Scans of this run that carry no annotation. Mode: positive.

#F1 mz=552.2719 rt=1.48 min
minor (below 10%)	367.2884	367.2732	463.2193	431.2003	411.2300	431.1792	120.9648	389.2772	367.3060
intermediate (10-40%)	509.2560	509.2249	476.2299	411.2539
dominant (above 40% of base peak)	552.2724

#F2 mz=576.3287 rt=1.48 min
minor (below 10%)	518.3094	479.3943	459.2539	518.3322	479.3788	516.2271	280.2669	574.4967	149.0175	533.2119	281.1627
intermediate (10-40%)	496.4235	88.1114
dominant (above 40% of base peak)	576.3314

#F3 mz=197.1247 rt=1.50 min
minor (below 10%)	138.1097	137.0650
intermediate (10-40%)	179.0894	152.9254	113.9500	155.9846	155.1159	154.9793	136.9238	113.0574
dominant (above 40% of base peak)	155.0791	113.0351	141.0906	138.0573

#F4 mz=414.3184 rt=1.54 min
minor (below 10%)	88.1137	165.0875	209.1167	89.0588	291.2233	102.1263	379.3239	397.3397	147.0854	177.1136	71.0888
intermediate (10-40%)	121.0673
dominant (above 40% of base peak)	271.1543	397.2981

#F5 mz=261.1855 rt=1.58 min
minor (below 10%)	191.1101	177.0942	203.1368	159.9988	215.1537	141.0027	201.0811	173.0940	99.9808
intermediate (10-40%)	98.9749	243.1734
dominant (above 40% of base peak)	261.1829	149.0585	121.0279

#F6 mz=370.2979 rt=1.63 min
minor (below 10%)	353.2083	88.1114	281.2528	353.3451	149.0631	231.1393
intermediate (10-40%)	353.2651	165.0913	121.0639	352.3370	335.2920	353.2967
dominant (above 40% of base peak)	370.2988	227.1268

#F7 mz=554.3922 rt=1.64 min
minor (below 10%)	478.3314	104.1070
intermediate (10-40%)	554.3927	184.0731
dominant (above 40% of base peak)	496.3400

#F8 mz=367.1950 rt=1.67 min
minor (below 10%)	89.1151	191.0360	219.0683	149.0591	231.0644	133.0339	145.0306	322.3068	149.0203	192.0463	105.0010	187.0860
intermediate (10-40%)	88.1130
dominant (above 40% of base peak)	367.1938

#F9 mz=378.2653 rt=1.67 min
minor (below 10%)	262.0428	55.0593	81.0714	277.2060	212.1153	343.2379	295.1825	279.0974
intermediate (10-40%)	257.9661	256.9662	361.2724	361.3328
dominant (above 40% of base peak)	100.1136

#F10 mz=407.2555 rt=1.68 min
minor (below 10%)	203.1086	187.1130
intermediate (10-40%)	173.1268	390.2771	390.2923	129.1055	223.0679	324.1983	301.1364	282.0432	149.0628	389.2743	311.1365
dominant (above 40% of base peak)	155.0119

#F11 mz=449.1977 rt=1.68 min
minor (below 10%)	59.0634	389.1878	389.2757	389.1637	115.0802	367.1661	60.0818
intermediate (10-40%)	390.2680
dominant (above 40% of base peak)	449.1954

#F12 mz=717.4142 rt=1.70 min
minor (below 10%)	418.3515
intermediate (10-40%)	389.1877
dominant (above 40% of base peak)	717.4197

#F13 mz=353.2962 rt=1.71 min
minor (below 10%)	189.1280	338.2698	323.2464	135.0797	161.0965	175.1117	241.1737	121.0288	336.3144	335.2021	147.0831
intermediate (10-40%)	293.1811	149.0571
dominant (above 40% of base peak)	353.2939

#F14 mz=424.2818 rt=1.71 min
minor (below 10%)	133.0865	253.2493	89.0611	85.0286	71.0859	253.2663
intermediate (10-40%)	407.3358	155.0114	239.1480
dominant (above 40% of base peak)	407.2540	424.2829

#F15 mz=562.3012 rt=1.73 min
minor (below 10%)	59.0622	504.2626	502.2875	527.3289	502.2644	88.1138	104.1085	282.2919	503.3080	385.1903	284.2933	545.4181
intermediate (10-40%)	503.2335
dominant (above 40% of base peak)	562.3060

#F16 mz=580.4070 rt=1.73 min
minor (below 10%)	504.3457	520.2552	457.2029
intermediate (10-40%)	580.4108	302.1449	301.1421	184.0735
dominant (above 40% of base peak)	522.3551

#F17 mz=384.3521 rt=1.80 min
minor (below 10%)	349.3045	302.1405	59.0619	109.0989	366.3713	367.2812	367.2440	309.2893	366.3128	123.1219	301.1430	135.1185
intermediate (10-40%)	367.3182
dominant (above 40% of base peak)	343.1948

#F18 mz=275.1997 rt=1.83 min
minor (below 10%)	256.9652	113.9601	217.1599	191.1002	257.1891	201.1232	257.2681	257.2569	69.0708	258.1397	173.1032
dominant (above 40% of base peak)	275.1992	149.0598	121.0297

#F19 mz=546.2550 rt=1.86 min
minor (below 10%)	503.2115	457.1891	268.2982	486.2614	179.9803	518.2809	503.2307	449.3913	529.3645	529.3900	184.0711	441.2216
intermediate (10-40%)	487.2661
dominant (above 40% of base peak)	546.2570

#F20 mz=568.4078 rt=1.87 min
minor (below 10%)	492.3459
intermediate (10-40%)	184.0722	568.4099
dominant (above 40% of base peak)	510.3569

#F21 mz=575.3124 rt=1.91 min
minor (below 10%)	205.0858	59.0630	206.0886	150.0264	517.3007	297.2454	301.1392	296.1934	297.1422	297.2317
intermediate (10-40%)	279.1598	280.1621	149.0226
dominant (above 40% of base peak)	575.3167

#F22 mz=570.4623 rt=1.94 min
minor (below 10%)	184.0730	540.3264	553.4338	133.0862	185.0751	494.3614	104.1080	177.1136
intermediate (10-40%)	511.3605	511.2843	371.2275
dominant (above 40% of base peak)	512.3609

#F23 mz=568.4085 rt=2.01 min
minor (below 10%)	492.3447	104.1076
intermediate (10-40%)	568.4094	184.0731
dominant (above 40% of base peak)	510.3557

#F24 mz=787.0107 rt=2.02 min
minor (below 10%)	533.3391
intermediate (10-40%)	787.0115	473.2635
dominant (above 40% of base peak)	532.3383

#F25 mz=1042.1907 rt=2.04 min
minor (below 10%)	474.2690	104.1070
intermediate (10-40%)	533.3420	473.2643
dominant (above 40% of base peak)	532.3372	1042.1868

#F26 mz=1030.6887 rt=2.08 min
minor (below 10%)	1019.6935	548.3169	533.3344	510.3507	492.3320	473.2661	489.2540	942.4076	535.3452	891.4268	104.1117	1019.7679
intermediate (10-40%)	532.3391
dominant (above 40% of base peak)	1030.6874

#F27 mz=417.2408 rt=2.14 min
minor (below 10%)	298.2835	399.3282	359.2774	381.3152	400.3317	400.3430	59.0623	335.1273	297.2746	382.2603	343.1970	88.1122	400.3021
dominant (above 40% of base peak)	417.2378

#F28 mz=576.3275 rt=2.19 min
minor (below 10%)	206.0851	150.0260	205.0811	263.1219	412.1821	558.3891
intermediate (10-40%)	280.1606	531.2811	281.1686	298.3485	149.0240	119.0850	279.1612
dominant (above 40% of base peak)	576.3340

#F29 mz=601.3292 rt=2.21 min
minor (below 10%)	71.0617	301.1429	416.2511	317.1103	415.2479	541.1378	599.5060	301.1344	584.3795	566.3452	557.1024
intermediate (10-40%)	541.2219
dominant (above 40% of base peak)	601.3368	345.2095

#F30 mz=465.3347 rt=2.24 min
minor (below 10%)	345.2190	173.0202	155.0116
intermediate (10-40%)	292.3015	391.2835	310.3100
dominant (above 40% of base peak)	293.3029	447.3075	311.3146

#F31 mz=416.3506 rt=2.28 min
minor (below 10%)	339.2386	399.2276	255.1946	59.0868	398.3637	297.3027	375.2894
intermediate (10-40%)	295.1941	59.0638	399.3198	381.3032
dominant (above 40% of base peak)	296.1982	297.2789	356.2215

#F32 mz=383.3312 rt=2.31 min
minor (below 10%)	135.0802	323.3191	365.3180	205.1543	163.1088	261.1860	323.3023	81.0713	327.2153	323.2191	109.1048
intermediate (10-40%)	301.2146
dominant (above 40% of base peak)	383.3301	301.1399

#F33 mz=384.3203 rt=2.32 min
minor (below 10%)	272.1554	288.9319	175.1526	309.2979	302.2296
intermediate (10-40%)	59.0619	349.3146	309.2632	367.2769	135.0788	149.1255
dominant (above 40% of base peak)	302.1435	367.3173	366.3530

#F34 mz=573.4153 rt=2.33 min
minor (below 10%)	514.2916	279.1620	453.1494	261.0399	513.2374	453.2102	256.9682	59.0640
intermediate (10-40%)	453.1898	513.1239	555.2119
dominant (above 40% of base peak)	573.4123

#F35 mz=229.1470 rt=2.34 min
minor (below 10%)	142.0891
intermediate (10-40%)	169.0996	211.1235	127.9543	59.0620	168.9904	81.0726	212.1008	83.0898	133.0990
dominant (above 40% of base peak)	187.1418	187.1102	127.0888	146.9152

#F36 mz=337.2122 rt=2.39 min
minor (below 10%)	280.3026	310.3076	279.1012
dominant (above 40% of base peak)	59.0630	337.2142

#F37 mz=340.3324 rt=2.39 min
minor (below 10%)	323.2576	298.3216	95.0787	163.1486	153.0920	323.2246	264.2668	111.0857	102.0892
intermediate (10-40%)	59.0635	323.2011	323.3008	313.3315
dominant (above 40% of base peak)	282.2810

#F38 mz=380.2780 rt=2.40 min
minor (below 10%)	222.1440	338.9569	321.2263	279.1648	334.2673	339.1878	363.1772	279.0836	149.0173
intermediate (10-40%)	321.2094	363.3039	251.0443
dominant (above 40% of base peak)	102.1286	380.2805

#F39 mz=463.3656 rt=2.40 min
minor (below 10%)	342.0167	301.1473	430.0859	404.2147	301.1305	403.2481
intermediate (10-40%)	88.1134
dominant (above 40% of base peak)	463.3606	403.2150

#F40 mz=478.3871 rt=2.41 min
minor (below 10%)	443.3810	418.3259	109.1064	306.3256	167.9936	127.0995	420.3606	102.1288	69.0755
intermediate (10-40%)	88.1134	418.1922
dominant (above 40% of base peak)	478.3853

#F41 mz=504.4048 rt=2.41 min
minor (below 10%)	341.3032	195.0032	487.3899	95.0842	469.3224	444.2716
intermediate (10-40%)	443.2590
dominant (above 40% of base peak)	504.4065	461.2636

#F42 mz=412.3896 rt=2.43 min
minor (below 10%)	395.3505	395.2555	394.3828	395.2996	395.3229	149.1332	229.1524	395.3945	376.2918	395.3801
intermediate (10-40%)	376.3254	59.0635	377.3496
dominant (above 40% of base peak)	412.3893

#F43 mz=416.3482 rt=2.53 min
minor (below 10%)	367.2802	399.2559	399.3123	363.2891	358.3638	356.2589
intermediate (10-40%)	59.0630	297.2791	381.3152	375.2127	335.2588	339.2322	88.1115
dominant (above 40% of base peak)	416.3510

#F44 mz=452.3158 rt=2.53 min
minor (below 10%)	434.4174	336.3246	177.1180	326.1648	417.3346	89.0639	308.2977
intermediate (10-40%)	280.2979	434.3119	133.0857	298.3093
dominant (above 40% of base peak)	452.3133	239.1493	435.3670

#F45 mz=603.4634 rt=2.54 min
minor (below 10%)	543.2308	325.3012	567.3221	270.2835
intermediate (10-40%)	301.1410	542.2272	543.1562
dominant (above 40% of base peak)	603.4686	321.2086

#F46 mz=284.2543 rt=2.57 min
minor (below 10%)	88.1135	267.1805	183.1148	199.9666	199.1850	57.0732	71.0882	228.2326	149.0265	224.2389	242.1492
intermediate (10-40%)	198.2226	242.2471
dominant (above 40% of base peak)	284.2575

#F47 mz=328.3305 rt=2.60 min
minor (below 10%)	270.2808	311.2132	311.2575	280.2960	293.2857	280.3109	311.1559	174.9912
intermediate (10-40%)	311.2939	292.2971
dominant (above 40% of base peak)	328.3287	310.3117	59.0630

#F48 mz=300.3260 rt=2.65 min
minor (below 10%)	283.1788	282.2809	265.2494	265.2151	283.1339	130.9395	266.2493	247.1717	283.2169	197.9504	248.2414
intermediate (10-40%)	282.3176	283.2764
dominant (above 40% of base peak)	300.3233

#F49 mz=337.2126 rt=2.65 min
minor (below 10%)	279.0989	319.2996	320.3002	215.1416
dominant (above 40% of base peak)	59.0631	337.2113

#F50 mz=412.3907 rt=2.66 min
minor (below 10%)	395.3435	353.2774	377.2657	371.1580	352.2113	88.1163	395.2663	149.0696	394.3591	335.2841	311.2112	311.2262
intermediate (10-40%)	59.0640
dominant (above 40% of base peak)	412.3902

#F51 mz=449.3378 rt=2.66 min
minor (below 10%)	348.2453	414.3096	376.2494	88.1113	140.1446	348.2057
intermediate (10-40%)	59.0632
dominant (above 40% of base peak)	449.3409

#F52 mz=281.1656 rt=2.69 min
minor (below 10%)	206.0898	121.0290	205.0854	123.0354	239.1583	93.0387	122.0353
intermediate (10-40%)	281.1645	207.0905
dominant (above 40% of base peak)	151.0278	150.0267	149.0229

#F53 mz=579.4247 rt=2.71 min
intermediate (10-40%)	579.4221
dominant (above 40% of base peak)	301.1408

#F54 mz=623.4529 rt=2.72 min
minor (below 10%)	270.2821	133.0859	177.1090	525.3793	482.3703	354.3410	319.7524	89.0604	270.3133	271.2717	309.1916	505.2462
intermediate (10-40%)	614.9399
dominant (above 40% of base peak)	623.4514

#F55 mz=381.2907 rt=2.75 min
minor (below 10%)	363.3206	321.2134	321.2048	265.2779	103.0876	364.3130	149.0596	363.3000	252.0455	135.0760	363.3713
intermediate (10-40%)	102.1277	103.1310
dominant (above 40% of base peak)	381.2945

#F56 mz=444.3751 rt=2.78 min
minor (below 10%)	185.1157	88.1132	395.3139	283.2259	386.3688	363.2831	363.2952	139.1152	324.2286	359.3219
intermediate (10-40%)	59.0638	311.2964	427.3578
dominant (above 40% of base peak)	444.3812

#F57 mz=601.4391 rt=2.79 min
minor (below 10%)	416.2682	505.2789	592.9357	133.0828	497.1725	221.1375	541.2460	415.2477	541.2079	519.2181	481.2134	592.9103	323.1583
dominant (above 40% of base peak)	601.4438

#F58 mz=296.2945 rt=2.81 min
minor (below 10%)	121.0283
intermediate (10-40%)	296.2944	279.1592	205.0847
dominant (above 40% of base peak)	149.0232

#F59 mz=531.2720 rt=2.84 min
minor (below 10%)	397.2046	133.0626	488.2943	469.1714	253.0694	408.9337	59.0675	263.1340	487.2437	471.1653	129.0609
intermediate (10-40%)	119.0844
dominant (above 40% of base peak)	531.2790

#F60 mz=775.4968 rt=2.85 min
minor (below 10%)	715.2249	291.2382	767.5020	767.4738	257.0773	385.1794	715.3347	247.1963	88.1196
intermediate (10-40%)	766.9599
dominant (above 40% of base peak)	775.4954	766.9814

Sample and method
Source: Mus musculus
Study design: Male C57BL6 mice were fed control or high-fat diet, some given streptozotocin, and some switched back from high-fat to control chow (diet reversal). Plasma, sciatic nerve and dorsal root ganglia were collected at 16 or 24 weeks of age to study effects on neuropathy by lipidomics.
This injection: strain: C57BL/6; material: dorsal root ganglia; treatment: high-fat diet; time: 24 weeks of age
Study: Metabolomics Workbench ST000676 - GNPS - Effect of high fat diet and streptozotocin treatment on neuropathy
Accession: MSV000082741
